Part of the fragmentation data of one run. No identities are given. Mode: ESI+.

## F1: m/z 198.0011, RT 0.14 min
91.0544 (15), 156.9749 (6), 157.1663 (4), 174.9854 (100), 198.0013 (54)

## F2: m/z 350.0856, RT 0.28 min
112.8959 (16), 114.8932 (7), 180.9044 (10), 196.8787 (17), 212.8533 (57), 214.8519 (100), 230.0473 (7), 350.0854 (74)

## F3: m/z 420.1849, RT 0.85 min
99.0444 (13), 123.0797 (11), 147.0806 (11), 165.0913 (12), 223.1334 (19), 259.1147 (16), 268.0815 (8), 300.1431 (9), 330.1538 (10), 420.1841 (100)

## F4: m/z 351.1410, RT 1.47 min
70.0655 (9), 91.9046 (7), 112.0869 (4), 133.8651 (5), 246.2961 (5), 351.1423 (100)

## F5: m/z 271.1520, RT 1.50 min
70.0655 (9), 84.9600 (10), 91.9044 (6), 99.0444 (6), 181.0499 (6), 197.0450 (6), 253.1067 (6), 253.1544 (7), 253.1918 (7), 271.1520 (100)

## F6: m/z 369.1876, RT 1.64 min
70.0655 (33), 97.9141 (5), 127.0867 (21), 207.1262 (6), 369.1899 (100)

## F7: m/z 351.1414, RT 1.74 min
70.0656 (6), 90.9766 (6), 91.9047 (8), 203.0208 (8), 203.1896 (6), 239.1073 (8), 259.0594 (6), 283.0961 (7), 337.0570 (7), 351.1425 (100)

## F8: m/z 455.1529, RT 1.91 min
70.0656 (13), 139.0396 (11), 303.0868 (8), 344.9489 (5), 455.1522 (100)

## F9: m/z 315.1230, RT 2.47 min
163.0391 (15), 196.0880 (16), 209.0966 (22), 211.1118 (18), 227.1073 (16), 237.0913 (17), 239.1072 (66), 255.1021 (38), 283.0968 (100), 315.1202 (77)

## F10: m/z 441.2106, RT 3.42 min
70.0655 (8), 95.0857 (8), 99.0442 (10), 107.0860 (8), 109.0650 (10), 123.0426 (8), 125.0964 (12), 165.0908 (7), 197.0783 (8), 441.2046 (100)

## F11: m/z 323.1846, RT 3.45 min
95.0856 (12), 99.0442 (23), 107.0857 (13), 109.0651 (15), 123.0807 (13), 135.0805 (13), 153.0913 (22), 287.1639 (12), 305.1743 (17), 323.1830 (100)

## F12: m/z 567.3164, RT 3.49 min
81.0337 (13), 83.0494 (17), 95.0496 (14), 125.0964 (14), 167.0702 (14), 181.0492 (20), 251.1252 (15), 309.1684 (13), 351.1776 (21), 567.3106 (100)

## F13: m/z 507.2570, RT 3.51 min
71.0494 (11), 93.0702 (11), 95.0494 (13), 107.0858 (16), 109.0650 (16), 125.0961 (15), 181.0497 (14), 251.1255 (12), 351.1785 (17), 507.2566 (100)

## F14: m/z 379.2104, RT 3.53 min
95.0857 (6), 99.0444 (5), 107.0858 (6), 109.0650 (7), 121.1013 (5), 125.0965 (9), 127.1117 (6), 149.0964 (5), 209.1175 (6), 379.2096 (100)

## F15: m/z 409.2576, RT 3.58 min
93.0699 (8), 95.0493 (9), 99.0443 (14), 107.0858 (9), 109.0650 (10), 123.0807 (11), 125.0963 (12), 165.0911 (8), 257.0445 (14), 409.2577 (100)

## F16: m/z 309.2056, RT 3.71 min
71.0495 (18), 99.0442 (52), 109.0649 (20), 127.1118 (37), 155.1068 (16), 163.1119 (17), 205.1225 (96), 223.1331 (69), 291.1955 (48), 309.2035 (100)

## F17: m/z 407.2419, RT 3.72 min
99.0443 (11), 107.0856 (9), 109.0650 (10), 111.0806 (8), 125.0962 (9), 135.0805 (9), 149.0964 (12), 153.0917 (10), 309.1671 (8), 407.2410 (100)

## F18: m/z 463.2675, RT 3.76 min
95.0857 (57), 99.0444 (83), 107.0857 (79), 109.1013 (58), 119.0858 (57), 123.0806 (57), 125.0963 (100), 127.1118 (52), 209.1176 (53), 347.1841 (71)

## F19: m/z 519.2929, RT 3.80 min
71.0493 (7), 73.0285 (9), 89.0599 (12), 95.0853 (8), 99.0438 (9), 107.0855 (11), 109.0645 (9), 125.0962 (10), 133.0855 (7), 519.2897 (100)

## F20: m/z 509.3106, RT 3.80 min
71.0494 (20), 95.0856 (22), 99.0444 (20), 107.0855 (20), 109.0648 (17), 123.0806 (22), 125.0960 (28), 149.0964 (25), 393.2279 (27), 509.3058 (100)

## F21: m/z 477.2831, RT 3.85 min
99.0441 (20), 107.0856 (17), 109.0649 (14), 109.1013 (14), 123.0805 (14), 125.0962 (22), 127.1117 (12), 133.1015 (13), 163.1117 (14), 477.2821 (100)

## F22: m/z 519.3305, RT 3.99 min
81.0701 (10), 99.0442 (9), 107.0857 (12), 123.0807 (9), 125.0964 (15), 133.1013 (9), 149.0963 (9), 403.2114 (11), 461.2933 (10), 519.3253 (100)

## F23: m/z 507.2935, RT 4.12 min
71.0496 (30), 95.0856 (29), 99.0443 (35), 107.0856 (42), 109.1012 (28), 125.0962 (46), 127.1119 (35), 149.0959 (31), 163.1120 (32), 507.2946 (100)

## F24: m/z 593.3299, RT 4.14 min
81.0701 (22), 93.0700 (22), 95.0492 (21), 99.0441 (21), 107.0856 (23), 125.0964 (21), 265.1418 (19), 377.1947 (39), 477.2457 (23), 593.3306 (100)

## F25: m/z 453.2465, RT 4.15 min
81.0702 (100), 93.0703 (73), 95.0493 (63), 99.0443 (64), 107.0857 (84), 109.1014 (65), 121.1011 (67), 125.0961 (95), 149.0963 (62), 156.0773 (60)

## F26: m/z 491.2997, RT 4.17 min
71.0495 (32), 93.0700 (34), 95.0857 (36), 99.0441 (35), 107.0857 (42), 109.0648 (36), 109.1014 (38), 125.0961 (52), 133.1014 (32), 491.2988 (100)

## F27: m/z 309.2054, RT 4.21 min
71.0859 (9), 81.0701 (9), 95.0856 (9), 99.0442 (9), 107.0856 (9), 123.0806 (10), 193.1226 (13), 273.1847 (10), 291.1950 (30), 309.2035 (100)

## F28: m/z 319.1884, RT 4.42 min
81.0701 (3), 95.0855 (3), 107.0856 (4), 147.1169 (2), 155.1066 (2), 219.0657 (2), 257.2671 (4), 301.1798 (3), 301.2165 (2), 319.1882 (100)

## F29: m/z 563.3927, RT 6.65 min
124.0496 (24), 165.0888 (24), 207.1003 (25), 207.1359 (100), 221.1152 (7), 249.1468 (17), 251.1256 (24), 266.1493 (6), 267.1572 (24), 563.3989 (7)

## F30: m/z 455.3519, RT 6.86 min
55.0548 (54), 57.0704 (60), 71.0859 (57), 81.0701 (53), 83.0857 (66), 95.0857 (90), 97.1013 (100), 107.0856 (45), 109.1012 (46), 125.0962 (78)

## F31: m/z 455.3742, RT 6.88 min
57.0704 (43), 81.0701 (66), 83.0858 (50), 95.0856 (92), 97.1013 (72), 109.1014 (46), 125.0962 (56), 137.1326 (64), 437.3420 (52), 455.3701 (100)

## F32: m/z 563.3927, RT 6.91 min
165.0887 (5), 207.1007 (17), 207.1358 (100), 235.1312 (5), 249.1463 (9), 251.1258 (33), 266.1490 (4), 267.1573 (11), 335.2184 (5)

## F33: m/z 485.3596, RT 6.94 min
71.0859 (6), 81.0700 (6), 95.0860 (8), 97.1011 (5), 109.1007 (6), 121.1009 (5), 133.1012 (6), 171.0293 (13), 313.2745 (12), 485.3642 (100)

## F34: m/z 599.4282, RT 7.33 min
59.0497 (41), 117.0912 (15), 175.1327 (5), 592.0157 (6), 599.4287 (100)

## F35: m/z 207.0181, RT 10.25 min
115.9642 (100), 116.9720 (5), 133.9748 (39), 156.9909 (7), 165.9912 (8), 184.0018 (15)

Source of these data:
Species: Homo sapiens
Instrument: Q Exactive
Method: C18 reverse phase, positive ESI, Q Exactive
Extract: methanol-water (4:1)
Treatment: bacteriophage therapy with antibiotics
Material: saliva swab
Time: day 25
Clinical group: Staphylococcus aureus device infection
Data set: Bacteriophage
MassIVE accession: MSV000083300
